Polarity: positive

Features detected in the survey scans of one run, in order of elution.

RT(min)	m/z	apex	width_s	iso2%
14.71	149.022	5.1e0	5	-
14.71	494.477	1.9e1	8	-
14.71	536.525	1.5e1	8	-
14.71	101.969	1.0e1	3	-
14.71	272.889	8.1e0	4	-
14.71	483.276	5.1e0	4	-
14.72	608.628	1.8e1	5	-
14.72	476.440	8.1e0	5	-
14.72	542.204	7.1e0	3	-
14.72	674.661	6.1e0	4	-
14.72	928.237	6.1e0	6	-
14.73	186.985	3.0e1	6	-
14.73	539.193	2.0e1	11	-
14.73	102.128	1.7e1	5	-
14.73	313.910	1.3e1	4	-
14.73	560.507	1.2e1	5	-
14.73	258.910	9.1e0	4	-
14.73	112.968	7.6e0	3	-
14.73	125.981	5.1e0	4	-
14.74	518.470	1.5e1	5	-
14.74	507.260	1.5e1	4	-
14.74	100.959	5.4e0	7	-
14.75	182.966	3.3e1	6	-
14.75	639.140	1.3e1	4	-
14.75	482.460	1.1e1	4	-
14.75	650.636	1.0e1	4	-
14.75	632.599	1.0e1	5	-
14.75	581.559	8.7e0	4	-
14.75	246.886	8.1e0	4	-
14.75	664.681	7.1e0	6	-
14.75	287.915	5.1e0	4	-
14.75	240.894	4.1e0	5	-
14.76	480.456	2.1e1	7	-
14.76	596.596	1.6e1	4	-
14.76	453.815	7.2e0	4	-
14.76	661.643	5.2e0	3	-
14.76	313.275	3.9e1	6	-
14.76	165.997	1.5e1	6	-
14.76	146.982	1.4e1	7	-
14.76	606.590	1.4e1	5	-
14.76	470.472	1.3e1	5	-
14.77	586.544	6.1e0	6	-
14.78	536.512	2.2e1	7	-
14.78	702.692	6.1e0	6	-
14.79	284.916	3.1e1	5	-
14.80	101.012	1.4e1	6	-
14.80	618.599	1.3e1	4	-
14.80	147.956	1.0e1	5	-
14.80	449.265	9.3e0	4	-
14.80	574.541	8.1e0	4	-
14.81	548.522	1.5e1	9	-
14.81	519.482	6.1e0	5	-
14.81	530.454	5.1e0	3	-
14.81	172.995	4.1e0	4	-
14.82	465.261	4.1e1	5	-
14.82	447.257	3.9e1	7	-
14.82	508.474	1.6e1	5	-
14.82	338.345	1.0e1	2	-
14.82	563.519	8.1e0	6	-
14.82	677.681	6.1e0	4	-
14.82	465.427	6.1e0	3	-
14.82	486.478	6.1e0	6	-
14.82	464.419	5.1e0	3	-
14.83	182.965	3.7e1	5	-
14.83	102.129	1.4e1	3	-
14.83	688.669	9.1e0	4	-
14.83	102.511	5.1e0	6	-
14.84	562.532	1.9e1	4	-
14.84	165.988	1.2e1	5	-
14.84	546.516	1.1e1	7	-
14.84	716.665	5.1e0	5	-
14.85	550.533	2.6e1	7	-
14.85	610.615	1.6e1	7	-
14.85	650.648	1.6e1	3	-
14.85	660.636	1.3e1	2	-
14.85	546.500	1.2e1	5	-
14.85	285.919	1.2e1	3	-
14.85	103.962	7.1e0	5	-
14.85	112.120	5.1e0	6	-
14.86	115.972	2.7e1	3	-
14.86	592.573	2.4e1	7	-
14.86	674.649	1.2e1	4	-
14.86	185.990	1.0e1	3	-
14.86	113.968	9.1e0	7	-
14.86	124.966	5.1e0	3	-
14.87	540.555	2.2e1	4	-
14.87	520.498	1.8e1	12	-
14.87	493.450	1.1e1	3	-
14.87	291.901	1.0e1	3	-
14.87	654.607	7.1e0	4	-
14.87	554.542	2.0e1	3	-
14.87	156.996	1.2e1	6	-
14.88	648.641	2.0e1	4	-
14.88	241.886	2.0e1	4	-
14.88	608.611	1.9e1	4	-
14.89	468.465	1.9e1	3	-
14.89	597.632	8.1e0	4	-
14.90	284.920	3.8e1	6	-
14.90	480.456	1.8e1	7	-
14.90	634.635	1.6e1	5	-
14.90	551.544	1.1e1	3	-
14.91	614.557	6.1e0	4	-
14.92	101.073	3.6e1	17	-
14.92	522.506	2.3e1	16	-
14.92	508.482	2.3e1	4	-
14.93	284.913	4.3e1	8	-
14.93	245.885	3.8e1	5	-
14.93	223.994	3.6e1	17	-
14.93	590.557	2.1e1	2	-
14.93	534.496	2.1e1	7	-
14.93	244.890	1.8e1	9	-
14.93	552.572	1.7e1	3	-
14.93	578.544	1.4e1	5	-
14.93	470.466	1.0e1	4	-
14.94	606.595	1.9e1	6	-
14.94	506.474	1.6e1	7	-
14.94	553.568	1.2e1	4	-
14.94	182.192	1.1e1	6	-
14.94	621.613	1.0e1	4	-
14.94	466.274	9.1e0	3	-
14.94	440.430	7.1e0	7	-
14.95	141.958	2.3e1	4	-
14.95	286.915	2.1e1	3	-
14.95	530.466	1.2e1	3	-
14.95	504.456	9.1e0	5	-
14.96	644.612	1.9e1	5	-
14.96	113.517	1.0e1	2	-
14.96	652.673	1.0e1	3	-
14.96	490.432	8.1e0	6	-
14.96	111.961	5.2e0	4	-
14.96	542.211	5.1e0	4	-
14.98	142.995	2.4e1	6	-
14.98	101.967	1.3e1	7	-
14.98	927.248	1.3e1	6	-
14.98	617.578	8.1e0	2	-
14.98	102.511	8.1e0	5	-
14.98	447.256	2.6e1	4	-
14.98	538.532	2.5e1	14	-
14.98	550.540	2.3e1	2	-
14.98	580.573	1.7e1	5	-
14.98	282.282	1.6e1	4	-
14.98	616.589	1.4e1	7	-
14.98	715.193	1.3e1	4	-
14.98	609.623	1.3e1	5	-
14.98	535.497	1.1e1	4	-
14.99	604.588	2.1e1	6	-
14.99	494.466	2.0e1	5	-
14.99	596.599	1.9e1	6	-
14.99	146.983	1.9e1	4	-
15.00	566.566	2.5e1	11	-
15.00	607.590	1.4e1	3	-
15.00	128.959	9.1e0	6	-
15.01	546.511	2.0e1	5	-
15.01	470.475	1.1e1	4	-
15.01	125.972	8.8e0	5	-
15.02	241.890	2.4e1	5	-
15.02	215.892	1.5e1	3	-
15.02	526.545	1.5e1	5	-
15.03	674.649	1.3e1	4	-
15.03	178.996	1.2e1	3	-
15.03	149.025	8.1e0	7	-
15.04	100.961	2.5e1	5	-
15.04	578.568	2.2e1	11	-
15.04	480.461	1.8e1	5	-
15.04	112.972	1.0e1	4	-
15.04	550.534	3.2e1	5	-
15.04	101.013	2.4e1	7	-
15.04	244.887	1.8e1	5	-
15.04	618.583	1.7e1	4	-
15.04	156.995	1.4e1	7	-
15.04	649.655	1.2e1	4	-
15.05	144.986	4.3e1	10	-
15.05	522.497	2.6e1	6	-
15.05	547.516	1.0e1	6	-
15.05	539.535	1.0e1	4	-
15.05	554.455	9.1e0	4	-
15.06	101.510	3.8e1	33	-
15.06	564.546	2.6e1	3	-
15.06	562.530	2.6e1	4	-
15.06	138.979	2.5e1	6	-
15.06	497.495	9.9e0	4	-
15.06	153.130	8.1e0	5	-
15.07	142.996	3.2e1	4	-
15.07	644.618	1.8e1	4	-
15.07	659.644	9.1e0	4	-
15.07	163.988	9.1e0	5	-
15.08	662.658	1.6e1	4	-
15.09	145.963	3.5e1	4	-
15.09	114.019	3.0e1	21	-
15.09	510.500	2.8e1	18	-
15.09	507.274	2.3e1	10	-
15.09	580.575	2.2e1	4	-
15.09	540.543	1.8e1	5	-
15.09	167.986	1.0e1	5	-
15.09	616.587	2.2e1	3	-
15.09	624.644	1.7e1	4	-
15.09	575.532	1.6e1	10	-
15.09	666.682	1.2e1	6	-
15.10	207.019	1.1e1	3	-
15.10	611.635	1.1e1	3	-
